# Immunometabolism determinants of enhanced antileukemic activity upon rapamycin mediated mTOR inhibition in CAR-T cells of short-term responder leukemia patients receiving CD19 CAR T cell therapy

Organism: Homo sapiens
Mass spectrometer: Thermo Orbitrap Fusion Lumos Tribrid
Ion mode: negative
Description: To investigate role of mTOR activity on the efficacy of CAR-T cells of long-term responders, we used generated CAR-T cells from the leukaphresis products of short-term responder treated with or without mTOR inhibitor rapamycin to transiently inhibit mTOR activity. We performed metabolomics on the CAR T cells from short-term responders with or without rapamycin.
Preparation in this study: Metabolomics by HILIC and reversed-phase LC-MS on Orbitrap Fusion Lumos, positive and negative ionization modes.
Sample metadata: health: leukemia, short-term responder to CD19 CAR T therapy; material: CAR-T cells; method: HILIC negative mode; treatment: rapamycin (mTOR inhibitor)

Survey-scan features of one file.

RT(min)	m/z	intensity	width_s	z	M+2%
5.93	123.0199	6.0e4	85	-	-
5.93	315.1450	4.2e4	53	-	-
5.94	282.2521	4.2e4	37	-	-
5.96	794.5750	1.3e5	17	-	-
5.96	763.5130	4.8e4	14	-	-
5.96	246.9843	4.7e4	26	-	-
5.97	226.0124	7.3e4	74	-	-
5.98	718.5403	4.3e4	10	-	-
5.99	112.9898	1.1e5	20	-	-
5.99	114.9205	4.1e4	3	-	-
6.00	701.5333	1.5e5	18	-	-
6.01	337.3114	4.6e4	226	-	-
6.02	222.0772	4.2e4	206	-	-
6.03	778.5616	8.4e4	12	-	-
6.03	666.4517	6.2e4	13	-	-
6.04	762.5094	8.5e4	14	-	-
6.04	114.9205	6.2e4	12	-	-
6.04	158.9470	4.4e4	3	-	-
6.05	213.1860	4.4e4	253	-	-
6.07	253.0314	4.1e4	50	-	-
6.08	116.9338	9.5e4	27	-	-
6.09	165.0768	1.9e5	19	-	-
6.09	152.0023	6.4e4	32	-	-
6.09	112.9807	6.0e4	5	-	-
6.09	779.5643	4.0e4	10	-	-
6.10	102.0098	4.8e5	3	-	-
6.10	93.0095	2.5e5	3	-	-
6.10	288.0095	8.5e4	17	-	-
6.10	97.0408	4.1e4	119	-	-
6.10	770.5697	8.9e4	22	-	-
6.10	98.9491	4.4e4	65	-	-
6.10	132.9295	4.2e4	3	-	-
6.11	245.8449	4.4e4	43	-	-
6.12	112.9930	5.0e4	4	-	-
6.12	283.2460	4.5e4	93	-	-
6.12	750.5673	4.2e4	7	-	-
6.13	768.5539	2.5e5	29	1	-
6.13	738.5093	1.5e5	16	1	-
6.13	771.5741	4.6e4	18	1	-
6.14	116.9335	1.0e5	3	-	-
6.14	112.9899	9.7e4	7	-	-
6.14	74.0328	4.2e4	48	-	-
6.16	179.9973	2.2e5	33	-	-
6.16	114.9205	4.9e4	9	-	-
6.16	257.1031	4.3e4	71	-	-
6.17	764.5465	1.6e5	13	1	-
6.17	112.9898	1.0e5	16	-	-
6.18	205.0288	6.0e4	43	-	-
6.18	672.4988	4.0e4	23	-	-
6.19	299.9577	4.0e4	58	-	-
6.24	287.9794	2.4e5	77	-	-
6.26	287.9698	4.5e4	6	-	-
6.26	452.4114	4.4e4	28	-	-
6.27	158.9468	4.3e4	6	-	-
6.28	198.1136	4.1e4	78	-	-
6.29	161.9357	5.1e4	70	-	-
6.29	217.1081	4.0e4	32	-	-
6.31	114.9205	4.8e4	4	-	-
6.31	158.9463	4.6e4	5	-	-
6.31	210.8841	4.0e4	40	-	-
6.32	329.1523	4.4e4	80	-	-
6.33	129.0306	5.9e4	74	-	-
6.34	93.0094	3.3e5	2	-	-
6.34	743.5439	2.8e5	19	-	-
6.34	702.5452	9.1e4	17	1	-
6.34	417.2117	4.3e4	64	-	-
6.35	114.9206	4.5e4	3	-	-
6.36	741.5286	5.1e4	22	-	-
6.36	253.2174	4.1e4	30	-	-
6.37	112.9809	6.2e4	4	-	-
6.39	111.0452	4.1e4	149	-	-
6.39	192.1155	4.0e4	15	-	-
6.40	740.5248	1.2e5	19	-	-
6.40	125.0356	4.8e4	114	-	-
6.41	116.9338	9.5e4	27	-	-
6.41	158.9467	5.5e4	12	-	-
6.42	87.0118	4.1e4	4	-	-
6.43	232.9751	4.0e4	15	-	-
6.44	180.0379	4.5e4	94	-	-
6.47	255.9681	2.4e5	31	-	-
6.47	238.9129	4.3e4	56	-	-
6.48	730.5404	8.6e4	17	-	-
6.48	114.9206	5.9e4	6	-	-
6.49	213.0768	4.6e4	153	-	-
6.50	155.0463	4.7e4	226	-	-
6.50	271.1915	4.0e4	77	-	-
6.52	288.0094	9.0e4	19	-	-
6.52	251.0786	6.6e4	19	-	-
6.54	209.1547	5.0e4	158	-	-
6.57	248.0801	4.7e4	14	-	-
6.59	136.8917	5.5e4	57	-	-
6.59	325.1663	5.0e4	104	-	-
6.59	299.1865	4.1e4	87	-	-
6.60	102.0098	4.0e5	4	-	-
6.60	93.0095	2.2e5	4	-	-
6.60	163.9415	4.0e4	7	-	-
6.61	208.9844	4.3e4	8	-	-
6.61	716.5248	4.4e5	20	1	13
6.61	237.0617	1.1e5	51	-	-
6.61	245.8450	5.0e4	22	-	-
